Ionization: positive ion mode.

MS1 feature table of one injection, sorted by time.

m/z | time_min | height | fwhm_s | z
517.359 | 16.83 | 4.0e1 | 6 | -
773.607 | 16.83 | 3.3e1 | 6 | -
447.353 | 16.84 | 1.0e2 | 5 | -
613.525 | 16.84 | 9.0e1 | 8 | -
644.613 | 16.84 | 6.6e1 | 8 | -
397.337 | 16.84 | 6.3e1 | 5 | -
667.559 | 16.84 | 6.3e1 | 3 | -
540.550 | 16.84 | 6.2e1 | 6 | -
460.374 | 16.84 | 5.7e1 | 3 | -
409.359 | 16.84 | 4.9e1 | 7 | -
832.650 | 16.84 | 3.7e1 | 8 | -
708.498 | 16.84 | 3.7e1 | 5 | -
545.459 | 16.85 | 1.0e2 | 4 | -
527.435 | 16.85 | 9.9e1 | 11 | -
509.468 | 16.85 | 9.5e1 | 4 | -
568.585 | 16.85 | 9.1e1 | 6 | -
491.429 | 16.85 | 8.7e1 | 8 | -
671.578 | 16.85 | 6.5e1 | 4 | -
354.290 | 16.85 | 6.2e1 | 22 | -
500.415 | 16.85 | 5.6e1 | 4 | -
512.521 | 16.85 | 5.4e1 | 8 | -
497.389 | 16.85 | 5.0e1 | 3 | -
427.309 | 16.85 | 4.0e1 | 4 | -
521.475 | 16.85 | 9.7e1 | 3 | -
366.325 | 16.85 | 8.8e1 | 3 | -
728.584 | 16.85 | 6.7e1 | 5 | -
381.327 | 16.85 | 6.4e1 | 5 | -
412.390 | 16.85 | 4.8e1 | 7 | -
355.292 | 16.85 | 4.4e1 | 18 | -
632.599 | 16.86 | 1.1e2 | 12 | -
558.485 | 16.86 | 9.8e1 | 19 | -
617.493 | 16.86 | 9.5e1 | 4 | -
518.461 | 16.86 | 8.9e1 | 22 | -
655.552 | 16.86 | 8.4e1 | 5 | -
676.661 | 16.86 | 6.3e1 | 6 | -
581.586 | 16.86 | 6.2e1 | 9 | -
788.613 | 16.86 | 5.6e1 | 9 | -
470.367 | 16.86 | 4.6e1 | 4 | -
772.613 | 16.86 | 4.5e1 | 11 | -
398.372 | 16.86 | 4.2e1 | 6 | -
406.342 | 16.86 | 4.2e1 | 6 | -
349.298 | 16.86 | 4.1e1 | 8 | -
568.491 | 16.87 | 9.9e1 | 4 | -
544.475 | 16.87 | 8.3e1 | 16 | -
483.404 | 16.87 | 8.0e1 | 5 | -
664.668 | 16.87 | 7.8e1 | 8 | -
555.462 | 16.87 | 7.8e1 | 4 | -
313.235 | 16.87 | 6.6e1 | 8 | -
630.494 | 16.87 | 6.6e1 | 5 | -
553.446 | 16.87 | 5.5e1 | 9 | -
498.498 | 16.87 | 4.8e1 | 4 | -
369.315 | 16.87 | 4.6e1 | 6 | -
395.332 | 16.87 | 4.5e1 | 7 | -
716.709 | 16.87 | 2.8e1 | 6 | -
645.537 | 16.88 | 9.7e1 | 8 | -
636.638 | 16.88 | 8.4e1 | 3 | -
513.416 | 16.88 | 8.2e1 | 4 | -
453.402 | 16.88 | 7.9e1 | 3 | -
394.338 | 16.88 | 7.3e1 | 7 | -
699.590 | 16.88 | 7.2e1 | 6 | -
640.558 | 16.88 | 7.1e1 | 8 | -
690.673 | 16.88 | 6.1e1 | 6 | -
644.499 | 16.88 | 5.6e1 | 3 | -
458.356 | 16.88 | 4.0e1 | 8 | -
677.684 | 16.88 | 3.1e1 | 4 | -
598.540 | 16.89 | 9.9e1 | 5 | -
546.495 | 16.89 | 9.4e1 | 17 | -
425.372 | 16.89 | 8.6e1 | 5 | -
703.555 | 16.89 | 8.4e1 | 11 | 1
685.564 | 16.89 | 7.1e1 | 4 | -
643.540 | 16.89 | 6.9e1 | 4 | -
403.306 | 16.89 | 6.9e1 | 12 | -
669.565 | 16.89 | 6.6e1 | 9 | -
501.415 | 16.90 | 9.9e1 | 7 | -
493.433 | 16.90 | 8.9e1 | 5 | -
477.412 | 16.90 | 8.6e1 | 4 | -
540.453 | 16.90 | 7.7e1 | 6 | -
475.395 | 16.90 | 7.6e1 | 7 | -
686.570 | 16.90 | 7.5e1 | 5 | -
641.531 | 16.90 | 7.0e1 | 4 | -
408.360 | 16.90 | 6.7e1 | 7 | -
705.535 | 16.90 | 6.3e1 | 15 | -
617.580 | 16.90 | 5.8e1 | 4 | -
687.581 | 16.90 | 5.8e1 | 4 | -
579.481 | 16.90 | 5.7e1 | 4 | -
457.352 | 16.90 | 5.5e1 | 8 | -
486.398 | 16.90 | 5.5e1 | 5 | -
663.469 | 16.90 | 5.4e1 | 4 | -
359.241 | 16.90 | 3.8e1 | 5 | -
568.476 | 16.90 | 1.1e2 | 4 | -
537.500 | 16.90 | 1.0e2 | 5 | -
602.564 | 16.90 | 1.0e2 | 6 | -
459.352 | 16.90 | 9.8e1 | 10 | -
527.429 | 16.90 | 9.7e1 | 5 | -
621.608 | 16.90 | 9.2e1 | 5 | -
506.464 | 16.90 | 9.1e1 | 7 | -
539.530 | 16.90 | 8.2e1 | 8 | -
583.500 | 16.90 | 7.9e1 | 6 | -
555.456 | 16.90 | 7.6e1 | 7 | -
464.415 | 16.90 | 7.5e1 | 5 | -
